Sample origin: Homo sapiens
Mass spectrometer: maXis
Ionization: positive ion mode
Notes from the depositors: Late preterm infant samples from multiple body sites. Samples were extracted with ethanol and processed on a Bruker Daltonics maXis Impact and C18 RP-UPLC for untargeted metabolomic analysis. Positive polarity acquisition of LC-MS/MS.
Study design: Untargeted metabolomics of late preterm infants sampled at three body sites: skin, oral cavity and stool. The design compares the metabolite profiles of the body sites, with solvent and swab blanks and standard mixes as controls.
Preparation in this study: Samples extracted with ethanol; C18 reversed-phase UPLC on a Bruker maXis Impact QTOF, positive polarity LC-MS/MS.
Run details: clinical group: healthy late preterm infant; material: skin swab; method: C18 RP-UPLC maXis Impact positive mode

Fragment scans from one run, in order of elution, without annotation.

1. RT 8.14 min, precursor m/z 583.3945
- 583.3958   100
- 133.0892   2
- 581.3922   2
- 580.3850   2
- 483.3712   2
- 580.8887   2
- 175.1352   1
- 117.0905   1
- 484.3700   1
- 558.0247   1
- 581.3006   1
- 177.1117   1

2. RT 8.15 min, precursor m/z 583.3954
- 583.3962   100
- 581.3693   2
- 580.3819   2
- 580.8858   2
- 133.0871   2
- 581.2953   2
- 483.3703   2
- 558.0197   2
- 89.0611   1
- 371.2372   1

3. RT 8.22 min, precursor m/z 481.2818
- 481.2787   100
- 425.2205   13
- 479.3290   5
- 463.3182   5

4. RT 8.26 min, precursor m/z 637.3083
- 581.2448   100
- 637.3090   39
- 582.2499   32
- 525.1846   28
- 393.0900   27
- 337.0254   25
- 325.1994   16
- 337.1059   11
- 526.1857   10
- 394.0897   8
- 583.2486   6
- 239.0499   5
- 338.0302   5
- 469.1211   5

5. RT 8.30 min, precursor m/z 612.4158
- 612.4160   100
- 609.4285   4
- 411.3611   3
- 315.0996   2
- 179.0730   2

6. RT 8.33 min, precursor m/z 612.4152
- 612.4166   100
- 609.4130   4
- 269.1389   3
- 610.3353   2
- 609.3341   2
- 283.2642   2
- 609.9015   2
- 610.4139   2
- 315.1000   2
- 417.2471   2
- 333.1099   1
- 313.1946   1
- 543.2337   1
- 317.1757   1

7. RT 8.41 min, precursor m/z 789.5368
- 789.5361   100
- 337.1051   5
- 475.3222   4
- 309.2787   3
- 551.3264   3
- 310.2807   3
- 787.5303   3
- 365.1349   2
- 445.2354   2
- 477.3435   2
- 786.5189   2
- 787.4266   2

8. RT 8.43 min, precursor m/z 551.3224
- 551.3214   100
- 477.2458   10
- 449.2493   7
- 451.2704   7
- 549.3051   6
- 495.2638   4
- 478.2522   4
- 549.3724   3
- 496.2610   2
- 349.1941   2
- 493.2520   2
- 337.1016   2

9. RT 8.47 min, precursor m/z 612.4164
- 612.4151   100
- 310.2835   4
- 609.3247   4
- 337.1015   3
- 459.2785   3
- 309.2808   3
- 609.3839   3
- 505.2919   2
- 315.0953   2
- 609.4448   2
- 461.2749   2

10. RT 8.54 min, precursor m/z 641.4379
- 641.4371   100
- 337.1049   10
- 325.2006   8
- 639.4166   2
- 326.2041   2
- 338.1150   2
- 117.0903   1
- 186.1270   1
- 175.1366   1
- 638.4164   1
- 447.2876   1
- 331.2142   1
- 505.3399   1
- 563.3858   1

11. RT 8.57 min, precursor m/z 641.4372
- 641.4373   100
- 325.1992   6
- 337.1061   4
- 505.3400   2
- 639.3710   1
- 117.0911   1
- 389.2578   1
- 447.2939   1
- 564.3834   1
- 338.1172   1
- 621.4202   1
- 563.3867   1
- 326.2044   1
- 638.9301   1

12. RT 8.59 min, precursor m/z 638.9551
- 325.2002   100
- 337.1088   70
- 117.0916   39
- 389.2487   35
- 563.3809   30
- 175.1334   23
- 157.1037   21
- 635.4097   17
- 445.2778   15
- 313.1975   15
- 326.2048   15
- 637.3652   14
- 505.3424   13
- 635.4492   13

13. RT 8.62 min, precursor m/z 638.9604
- 325.1991   100
- 337.1054   65
- 505.3388   18
- 447.2935   17
- 157.1019   15
- 338.1109   15
- 389.2578   15
- 637.4304   14
- 635.4901   13
- 621.4088   12
- 305.1587   12
- 635.4154   11

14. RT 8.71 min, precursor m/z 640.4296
- 640.4288   100
- 337.1069   27
- 325.1999   17
- 326.2054   4
- 637.4738   3
- 338.1100   2
- 637.3503   2

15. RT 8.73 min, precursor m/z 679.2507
- 365.1383   100
- 337.1057   53
- 366.1404   27
- 338.1108   9
- 677.4445   6
- 367.1446   4
- 676.4393   2

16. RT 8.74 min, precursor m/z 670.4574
- 670.4563   100
- 667.5115   4
- 667.4101   4
- 668.4153   3
- 365.1364   3
- 325.1965   2
- 337.1065   2
- 668.5217   2
- 117.0943   2
- 175.1371   1

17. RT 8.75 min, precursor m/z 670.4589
- 670.4584   100
- 365.1331   4
- 667.5140   3
- 667.4056   2
- 117.0921   2
- 668.4011   1
- 447.2977   1
- 668.5225   1
- 563.3771   1
- 325.2014   1
- 326.1979   1
- 505.3343   1
- 668.4872   1
- 389.2455   1

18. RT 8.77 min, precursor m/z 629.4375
- 626.4149   100
- 626.9155   69
- 627.4183   56
- 115.0776   6
- 627.9185   6
- 603.4112   5
- 387.2366   5
- 329.1974   4

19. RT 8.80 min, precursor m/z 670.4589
- 670.4595   100
- 667.4125   2
- 365.1395   2
- 175.1350   2
- 407.2090   2
- 505.3370   1
- 667.5032   1
- 621.4184   1
- 447.2835   1
- 325.2003   1
- 389.2520   1
- 117.0906   1
- 563.3813   1
- 186.1284   1

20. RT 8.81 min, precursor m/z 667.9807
- 365.1406   100
- 325.2009   94
- 175.1305   79
- 157.1066   73
- 447.2964   66
- 665.4971   65
- 505.3359   60
- 117.0950   55
- 186.1270   54
- 621.4210   48
- 664.4840   35
- 337.1089   35
- 664.4474   34
- 115.0751   34

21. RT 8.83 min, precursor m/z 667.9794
- 365.1371   100
- 447.2963   82
- 325.1946   63
- 389.2544   55
- 665.4495   45
- 666.4670   44
- 621.4226   43
- 407.2102   42
- 505.3345   42
- 666.4229   41
- 233.1812   41
- 117.0932   40
- 665.3962   40
- 664.4837   34

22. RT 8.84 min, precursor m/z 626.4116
- 623.0342   100
- 624.0367   25
- 626.4160   12
- 541.0098   9
- 622.0316   5
- 478.9984   3
- 623.3768   3
- 622.9426   3
- 559.0204   3
- 540.0120   2
- 542.0151   2

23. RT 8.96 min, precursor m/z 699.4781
- 699.4785   100
- 459.3306   1
- 117.0918   1
- 621.4202   1
- 233.1778   1
- 447.2960   1
- 389.2525   1
- 505.3171   1
- 337.1084   1
- 215.1453   1
- 696.4749   1
- 564.3918   1
- 697.4836   1
- 679.4644   1

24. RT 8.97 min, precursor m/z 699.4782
- 699.4778   100
- 447.2997   1
- 175.1344   1
- 563.3809   1
- 389.2459   1
- 157.1033   1
- 505.3325   1
- 186.1257   1
- 117.0927   1
- 459.3223   1
- 622.4208   1
- 697.4713   1
- 337.1006   1
- 506.3367   1

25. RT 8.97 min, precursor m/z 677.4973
- 365.1369   100
- 337.1052   41
- 366.1419   20
- 338.1116   9
- 117.0917   9
- 157.1239   8
- 175.1328   8
- 108.0877   8
- 87.0435   7
- 115.0770   5
- 99.0824   4
- 137.1065   4
- 166.1306   3
- 233.1746   3

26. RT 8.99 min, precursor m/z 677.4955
- 365.1372   100
- 337.1059   46
- 366.1406   18
- 117.0915   15
- 108.0860   12
- 175.1340   10
- 87.0451   8
- 115.0763   7
- 338.1082   7
- 157.1247   6
- 233.1771   4
- 99.0812   4
- 137.1093   4
- 166.1242   3

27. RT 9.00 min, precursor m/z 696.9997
- 447.2969   100
- 505.3355   88
- 563.3767   84
- 175.1331   75
- 621.4271   68
- 693.4645   65
- 389.2466   64
- 186.1269   61
- 313.2026   57
- 117.0911   56
- 157.1022   49
- 390.2601   49
- 695.4882   47
- 233.1712   46

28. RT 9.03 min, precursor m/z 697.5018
- 384.3282   100
- 401.3547   56
- 665.6022   42
- 117.0914   20
- 385.3331   18
- 505.3304   17
- 563.3767   16
- 447.2846   15
- 157.1040   11
- 313.2027   10
- 389.2492   10
- 355.3008   9
- 233.1780   9
- 402.3559   8

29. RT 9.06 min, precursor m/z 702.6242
- 699.4785   100
- 699.9805   64
- 384.3280   38
- 700.4821   35
- 401.3554   21
- 698.9713   14
- 665.5986   13
- 385.3316   11
- 700.9825   10
- 365.1397   7
- 666.6041   6
- 355.3009   4
- 402.3578   4

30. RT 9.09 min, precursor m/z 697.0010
- 384.3275   100
- 401.3563   56
- 665.6007   43
- 337.1037   39
- 157.1042   19
- 389.2475   19
- 115.0776   18
- 447.2945   16
- 385.3326   16
- 563.3721   16
- 679.4590   15
- 355.2896   15
- 338.1096   14
- 117.0908   13

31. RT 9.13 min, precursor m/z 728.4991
- 728.4982   100
- 724.9650   6
- 725.4794   3
- 726.4797   2
- 447.2948   2
- 725.8237   2
- 505.3389   2
- 157.1033   2
- 175.1339   2
- 389.2504   1
- 186.1233   1
- 563.3770   1
- 337.1043   1
- 726.1686   1

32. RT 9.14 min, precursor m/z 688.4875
- 684.9567   100
- 685.4572   63
- 115.0757   18
- 685.9565   17
- 684.4516   12
- 445.2811   8
- 387.2364   7
- 117.0908   7
- 185.1157   6
- 447.2954   6
- 563.3751   5
- 389.2470   5
- 311.1896   5
- 686.4613   5

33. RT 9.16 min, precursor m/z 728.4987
- 728.4986   100
- 724.9722   2
- 725.4886   2
- 447.3036   1
- 117.0915   1
- 389.2552   1
- 505.3358   1
- 563.3734   1
- 621.4177   1
- 725.8336   1
- 726.5048   1
- 679.4705   1
- 726.1700   1
- 725.9764   1

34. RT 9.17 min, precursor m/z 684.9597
- 684.9541   100
- 381.3843   22
- 645.6328   14
- 646.6314   13
- 661.4488   12
- 683.4445   9
- 337.1059   8
- 115.0786   8
- 382.3907   7
- 366.1429   6
- 249.0052   5
- 445.2707   5
- 682.4546   5
- 681.4420   4

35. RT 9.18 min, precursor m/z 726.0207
- 724.4669   100
- 117.0905   81
- 389.2532   79
- 505.3351   69
- 563.3783   59
- 723.4002   56
- 621.4167   55
- 447.2904   52
- 331.2132   47
- 175.1336   46
- 157.1234   41
- 724.3979   39
- 233.1758   37
- 186.1229   36

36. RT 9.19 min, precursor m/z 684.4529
- 684.4538   100
- 381.3886   17
- 645.6297   17
- 366.1389   10
- 681.4430   9
- 337.1069   7
- 646.6378   7
- 661.4575   6
- 364.3584   6
- 115.0755   6
- 338.1082   5
- 382.3868   4
- 680.9520   4
- 367.1462   4

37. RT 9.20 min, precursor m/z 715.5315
- 447.2964   100
- 117.0913   94
- 505.3385   92
- 389.2527   79
- 563.3791   57
- 621.4232   56
- 175.1337   50
- 679.4678   48
- 313.1957   30
- 331.2116   28
- 186.1261   26
- 157.1049   25
- 233.1747   25
- 115.0754   24

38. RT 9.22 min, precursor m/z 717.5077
- 447.2930   100
- 505.3375   72
- 389.2537   71
- 117.0917   56
- 175.1320   55
- 563.3790   54
- 621.4200   46
- 115.0757   37
- 157.1052   35
- 679.4615   33
- 233.1789   29
- 331.2075   27
- 186.1250   22
- 622.4233   22

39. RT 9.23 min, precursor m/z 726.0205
- 337.1055   100
- 389.2498   75
- 447.2917   60
- 723.3983   58
- 505.3374   54
- 117.0914   47
- 724.4554   47
- 115.0755   45
- 563.3771   40
- 99.0822   36
- 679.4655   34
- 175.1332   29
- 186.1263   27
- 157.1035   26

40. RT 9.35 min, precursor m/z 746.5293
- 389.2545   100
- 447.2953   92
- 505.3356   86
- 621.4190   85
- 117.0915   75
- 563.3787   72
- 175.1328   52
- 737.5081   51
- 679.4644   43
- 233.1764   38
- 313.2013   34
- 331.2125   32
- 157.1045   31
- 506.3387   29

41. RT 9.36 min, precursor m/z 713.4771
- 713.4717   100
- 711.4349   8
- 337.1067   4
- 115.0748   3
- 387.2361   2
- 503.3309   2
- 175.1313   2
- 117.0899   2
- 632.9410   2
- 291.2145   2
- 331.2155   2
- 690.4823   2
- 445.2709   2

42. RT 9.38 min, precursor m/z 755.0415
- 447.2934   100
- 621.4199   91
- 505.3385   90
- 563.3753   90
- 117.0908   77
- 389.2500   72
- 679.4616   60
- 175.1333   52
- 186.1263   44
- 157.1051   37
- 371.2421   34
- 313.2002   32
- 445.2346   32
- 233.1735   30

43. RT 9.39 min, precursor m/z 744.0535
- 447.2936   100
- 505.3376   75
- 117.0918   70
- 389.2530   69
- 563.3789   58
- 621.4208   54
- 679.4613   46
- 175.1335   46
- 737.5053   37
- 313.1992   35
- 233.1759   33
- 331.2098   26
- 115.0769   24
- 157.1204   22

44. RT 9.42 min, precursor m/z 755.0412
- 447.2956   100
- 117.0906   84
- 389.2502   79
- 505.3370   70
- 621.4188   67
- 563.3773   56
- 175.1360   52
- 157.1070   45
- 737.4998   39
- 679.4658   37
- 233.1778   36
- 186.1239   33
- 503.3177   30
- 680.4592   29

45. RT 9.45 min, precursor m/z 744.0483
- 447.2966   100
- 505.3356   94
- 389.2534   83
- 563.3777   76
- 117.0913   69
- 621.4183   65
- 115.0750   64
- 175.1328   53
- 742.4933   52
- 233.1754   48
- 679.4613   47
- 737.5085   43
- 387.2353   39
- 503.3224   34

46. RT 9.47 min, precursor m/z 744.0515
- 742.4949   100
- 389.2513   54
- 447.2945   51
- 115.0764   51
- 117.0921   41
- 505.3344   41
- 563.3773   37
- 387.2375   28
- 621.4189   28
- 445.2769   25
- 233.1772   23
- 175.1335   23
- 679.4595   23
- 737.5021   20

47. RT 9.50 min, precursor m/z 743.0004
- 743.0004   100
- 447.2924   16
- 115.0757   14
- 505.3379   13
- 389.2509   13
- 621.4217   12
- 445.2791   11
- 563.3708   11
- 117.0922   11
- 387.2371   10
- 679.4655   8
- 175.1342   7
- 503.3180   7
- 737.5057   7

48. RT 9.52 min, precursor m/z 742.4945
- 742.4988   100
- 115.0765   10
- 505.3428   7
- 447.2900   6
- 389.2506   6
- 720.0062   4
- 387.2357   4
- 175.1353   4
- 563.3799   4
- 679.4639   4
- 157.1243   4
- 737.5032   4
- 719.5047   4
- 661.4487   3

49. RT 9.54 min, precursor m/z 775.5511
- 447.2947   100
- 117.0916   96
- 389.2520   91
- 505.3365   89
- 563.3772   80
- 621.4196   75
- 175.1332   73
- 679.4626   69
- 186.1251   51
- 737.5048   50
- 233.1774   47
- 157.1032   39
- 331.2094   36
- 157.1249   35

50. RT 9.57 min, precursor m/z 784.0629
- 117.0929   100
- 505.3350   90
- 447.2927   64
- 563.3762   63
- 389.2534   48
- 621.4236   47
- 175.1343   44
- 679.4657   42
- 157.1048   37
- 737.5027   37
- 186.1219   36
- 448.3020   33
- 233.1748   31
- 215.1475   31

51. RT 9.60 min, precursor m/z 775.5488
- 447.2935   100
- 117.0921   83
- 505.3369   80
- 621.4180   70
- 389.2521   70
- 175.1339   64
- 563.3775   62
- 679.4620   52
- 737.5034   42
- 115.0760   35
- 186.1245   33
- 157.1225   30
- 331.2103   30
- 157.1026   29

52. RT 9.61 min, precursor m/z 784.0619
- 389.2493   100
- 563.3774   96
- 447.2916   93
- 621.4166   90
- 505.3360   89
- 175.1329   81
- 186.1261   53
- 448.2947   52
- 117.0916   51
- 157.1038   49
- 679.4630   49
- 737.5090   44
- 244.1682   43
- 313.2004   43

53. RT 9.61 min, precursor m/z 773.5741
- 447.2946   100
- 505.3371   90
- 117.0921   90
- 389.2525   87
- 563.3777   78
- 621.4199   75
- 679.4615   58
- 175.1343   54
- 737.5028   43
- 157.1055   39
- 115.0762   37
- 233.1750   37
- 157.1190   32
- 331.2075   32

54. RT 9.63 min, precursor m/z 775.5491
- 447.2939   100
- 505.3351   94
- 389.2513   94
- 563.3775   84
- 621.4223   81
- 175.1341   69
- 117.0915   69
- 679.4609   65
- 115.0761   47
- 737.5026   47
- 233.1762   40
- 445.2799   33
- 157.1059   33
- 186.1254   32

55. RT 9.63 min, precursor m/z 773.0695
- 447.2937   100
- 505.3376   88
- 563.3793   77
- 117.0920   76
- 389.2512   65
- 679.4620   64
- 175.1344   60
- 621.4217   58
- 737.5042   52
- 771.5135   50
- 115.0755   42
- 445.2807   35
- 331.2073   34
- 503.3229   34

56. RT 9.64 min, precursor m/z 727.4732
- 727.4723   100
- 725.8293   7
- 117.0944   5
- 704.4661   5

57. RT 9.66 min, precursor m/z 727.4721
- 727.4763   100
- 175.1294   6
- 704.9841   6

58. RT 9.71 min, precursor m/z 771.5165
- 771.5170   100
- 115.0766   13
- 117.0940   12
- 563.3768   9
- 447.2971   9
- 679.4573   8
- 737.5101   7
- 389.2511   7
- 503.3116   7
- 387.2341   5
- 621.4122   5
- 445.2751   5
- 690.4644   5
- 619.4034   4

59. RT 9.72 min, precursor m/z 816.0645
- 816.0635   100
- 814.5496   8
- 447.2963   4
- 337.1043   3
- 175.1323   2
- 679.4676   2
- 621.4242   2
- 389.2527   2
- 505.3350   2
- 563.3774   1
- 737.5117   1
- 795.5359   1

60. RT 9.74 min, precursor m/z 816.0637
- 816.0627   100
- 814.5549   7
- 505.3418   2
- 337.1104   2
- 117.0924   2
- 447.2990   1
- 563.3795   1
- 621.4167   1
- 679.4601   1
- 176.1333   1
- 186.1256   1
- 389.2587   1
- 244.1642   1
- 175.1362   1

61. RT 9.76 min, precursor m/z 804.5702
- 447.2961   100
- 505.3363   91
- 389.2517   91
- 117.0915   81
- 563.3789   79
- 621.4189   65
- 679.4619   58
- 175.1333   56
- 186.1243   43
- 737.5021   40
- 157.1216   40
- 157.1057   39
- 233.1755   34
- 795.5383   33

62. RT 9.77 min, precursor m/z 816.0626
- 816.0627   100
- 814.5524   10
- 389.2562   2
- 447.2917   2
- 679.4614   1
- 563.3787   1
- 505.3303   1
- 737.4999   1
- 621.4230   1
- 117.0907   1
- 186.1241   1
- 795.5419   1
- 337.1037   1
- 215.1562   1

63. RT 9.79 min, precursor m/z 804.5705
- 447.2938   100
- 505.3360   97
- 389.2523   84
- 563.3771   80
- 621.4193   77
- 679.4601   72
- 117.0918   70
- 175.1338   58
- 737.5016   50
- 233.1749   41
- 186.1234   41
- 795.5450   40
- 157.1055   36
- 448.2962   27

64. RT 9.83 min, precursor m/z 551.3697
- 551.3713   100
- 203.0935   13
- 232.1121   11
- 174.0723   10
- 175.0715   10
- 247.0517   8
- 209.0331   7
- 204.0898   6
- 249.0628   6
- 337.1089   6
- 549.3561   6
- 154.0559   5

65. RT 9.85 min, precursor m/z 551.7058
- 551.7032   100
- 203.0925   13
- 249.0608   9
- 155.0800   8
- 174.0716   8
- 282.2951   6
- 389.2516   6

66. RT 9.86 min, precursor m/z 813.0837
- 337.1049   100
- 389.2543   77
- 505.3358   77
- 447.2872   72
- 117.0918   71
- 679.4646   64
- 621.4186   61
- 563.3826   56
- 157.1031   45
- 313.1940   40
- 737.5031   40
- 115.0740   38
- 186.1271   38
- 233.1776   36

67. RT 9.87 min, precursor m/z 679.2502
- 365.1364   100
- 337.1057   57
- 366.1386   28
- 338.1107   11
- 677.4135   7
- 367.1481   4

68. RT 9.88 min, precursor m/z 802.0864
- 800.5404   100
- 505.3365   41
- 447.2944   38
- 389.2527   37
- 117.0914   37
- 679.4609   32
- 115.0755   28
- 563.3771   27
- 737.5037   25
- 621.4172   23
- 233.1759   22
- 175.1312   20
- 157.1262   18
- 506.3410   17

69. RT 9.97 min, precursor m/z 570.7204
- 570.7192   100
- 174.0712   5
- 175.0694   3
- 249.0697   3
- 247.0520   3
- 204.0916   3
- 233.1129   2
- 155.0780   2
- 563.3889   2
- 481.2324   2

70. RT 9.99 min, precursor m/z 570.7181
- 570.7177   100
- 174.0724   5
- 365.1482   5
- 203.0915   3
- 233.1133   3
- 249.0623   3
- 447.2852   3
- 204.0899   2
- 563.3766   2
- 175.0671   2
- 261.1359   2
- 155.0802   2
- 568.7068   2
- 232.1125   2

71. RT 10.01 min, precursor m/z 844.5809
- 844.5823   100
- 447.2950   3
- 621.4197   3
- 679.4654   1
- 563.3716   1
- 505.3371   1
- 175.1324   1
- 117.0912   1
- 389.2522   1
- 795.5507   1
- 186.1201   1
- 157.1211   1
- 273.1858   1
- 737.5082   1

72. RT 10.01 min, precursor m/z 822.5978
- 108.0868   100
- 117.0914   84
- 175.1326   80
- 233.1750   57
- 115.0765   47
- 137.1076   37
- 157.1226   36
- 87.0454   32
- 99.0810   27
- 166.1294   23
- 425.3118   22
- 101.0970   17
- 204.1521   17
- 118.0945   13

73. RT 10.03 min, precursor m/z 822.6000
- 175.1334   100
- 108.0862   98
- 117.0917   97
- 157.1227   51
- 137.1068   48
- 233.1758   42
- 115.0756   39
- 87.0460   32
- 99.0812   26
- 166.1281   18
- 291.2192   18
- 367.2723   15
- 176.1389   12
- 101.0984   11

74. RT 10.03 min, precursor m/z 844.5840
- 844.5809   100
- 621.4171   2
- 157.1090   2
- 563.3868   2
- 447.2895   2
- 679.4609   2
- 186.1256   1
- 389.2540   1
- 175.1334   1
- 505.3385   1
- 215.1396   1
- 337.1074   1
- 117.0901   1
- 448.3029   1

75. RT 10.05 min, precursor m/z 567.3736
- 310.3140   100
- 282.2842   75
- 174.0730   67
- 249.0632   67
- 261.1324   54
- 203.0920   49
- 327.3377   47
- 251.0573   46
- 307.1046   46
- 232.1150   44
- 447.2937   44
- 183.0764   43
- 117.0895   42
- 438.7880   41

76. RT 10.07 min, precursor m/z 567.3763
- 174.0733   100
- 282.2842   97
- 310.3116   81
- 232.1153   72
- 299.3087   61
- 438.7885   59
- 380.7476   52
- 371.2433   52
- 117.0903   41
- 249.0573   38
- 564.3911   37
- 327.3375   36
- 539.2759   32
- 322.7032   32

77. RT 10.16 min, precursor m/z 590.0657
- 590.0648   100
- 232.1148   3
- 174.0715   3
- 505.3322   2
- 563.3841   2
- 203.0947   2
- 305.0851   2
- 155.0805   2
- 423.2072   1
- 99.0834   1
- 209.0307   1
- 247.0457   1
- 175.0693   1

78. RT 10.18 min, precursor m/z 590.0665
- 590.0660   100
- 174.0725   4
- 117.0928   3
- 232.1110   3
- 203.0939   3
- 249.0657   2
- 505.3362   2
- 389.2546   2
- 175.0685   2
- 563.3865   2
- 447.2961   2
- 409.2661   2
- 204.0928   1
- 155.0778   1

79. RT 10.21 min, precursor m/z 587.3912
- 558.0162   100
- 174.0751   93
- 232.1135   91
- 155.0779   88
- 203.0960   73
- 261.1316   61
- 249.0613   52
- 505.3299   50
- 209.0331   44
- 262.1339   42
- 563.3772   40
- 307.1027   40
- 389.2517   38
- 583.3961   38

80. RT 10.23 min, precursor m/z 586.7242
- 389.2521   100
- 447.2961   91
- 232.1138   86
- 558.0181   77
- 203.0939   69
- 233.1137   63
- 409.2652   63
- 174.0730   62
- 249.0653   56
- 175.0698   54
- 505.3339   51
- 261.1332   50
- 448.2973   47
- 380.2485   44

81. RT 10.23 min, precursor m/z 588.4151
- 558.0198   100
- 203.0938   93
- 174.0702   92
- 232.1129   62
- 261.1353   48
- 389.2531   46
- 505.3421   44
- 249.0590   42
- 117.0916   41
- 155.0800   39
- 233.1189   38
- 586.0496   37
- 328.1828   36
- 447.2983   32

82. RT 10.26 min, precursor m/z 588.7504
- 232.1114   100
- 558.0134   91
- 261.1410   70
- 586.0483   64
- 174.0730   61
- 155.0791   58
- 203.0940   54
- 447.2990   54
- 249.0596   51
- 423.1953   45
- 563.3732   44
- 409.2679   42
- 233.1096   41
- 175.0734   40

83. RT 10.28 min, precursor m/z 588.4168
- 558.0157   100
- 174.0748   58
- 586.0502   54
- 232.1148   50
- 249.0668   40
- 203.0930   40
- 233.1154   39
- 447.2931   39
- 204.0882   37
- 175.1331   34
- 261.1381   31
- 438.7926   30
- 475.9971   28
- 155.0803   28

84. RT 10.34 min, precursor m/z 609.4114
- 609.4127   100
- 117.0915   3
- 262.1321   3
- 174.0727   2
- 380.7532   2
- 447.2887   2
- 563.3989   2
- 232.1146   2

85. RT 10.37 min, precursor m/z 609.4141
- 609.4131   100
- 563.3807   2
- 447.2916   1
- 117.0924   1
- 203.0921   1
- 380.2491   1
- 448.2878   1
- 389.2518   1
- 175.0685   1
- 496.3289   1
- 174.0714   1
- 505.3376   1
- 261.1346   1
- 481.2302   1

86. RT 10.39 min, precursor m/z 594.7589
- 108.0863   100
- 117.0921   79
- 175.1347   67
- 447.2945   63
- 157.1229   55
- 505.3351   54
- 115.0752   52
- 389.2505   51
- 233.1742   50
- 563.3798   48
- 87.0442   41
- 99.0814   39
- 166.1291   32
- 137.1075   30

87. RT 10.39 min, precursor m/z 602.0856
- 447.2930   100
- 389.2520   81
- 409.2675   66
- 438.2915   62
- 467.3106   52
- 505.3362   49
- 371.2415   49
- 380.2452   47
- 117.0915   43
- 496.3340   38
- 351.2266   37
- 438.7924   36
- 409.7696   29
- 313.1974   29

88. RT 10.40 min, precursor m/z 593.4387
- 108.0864   100
- 117.0917   95
- 505.3358   71
- 447.2933   65
- 389.2527   62
- 175.1321   50
- 233.1737   46
- 137.1079   44
- 157.1223   43
- 115.0763   41
- 99.0818   40
- 87.0453   33
- 563.3779   32
- 166.1275   29

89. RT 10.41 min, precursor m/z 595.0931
- 117.0919   100
- 108.0868   99
- 447.2937   58
- 175.1332   53
- 99.0813   52
- 505.3349   51
- 157.1226   46
- 389.2500   46
- 137.1061   43
- 563.3749   37
- 115.0762   37
- 233.1762   36
- 87.0460   31
- 166.1283   25

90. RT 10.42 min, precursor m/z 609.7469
- 609.7480   100
- 505.3364   3
- 447.2945   2
- 563.3787   2
- 409.2706   2
- 389.2529   2
- 204.0891   2
- 232.1154   2
- 203.0937   1
- 249.0650   1
- 438.2810   1
- 155.0788   1
- 423.1878   1
- 117.0881   1

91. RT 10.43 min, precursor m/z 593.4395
- 108.0871   100
- 117.0915   81
- 447.2942   77
- 175.1338   72
- 505.3354   62
- 157.1218   57
- 563.3743   53
- 137.1077   50
- 99.0817   50
- 389.2527   45
- 87.0458   44
- 115.0763   43
- 233.1771   42
- 166.1280   35
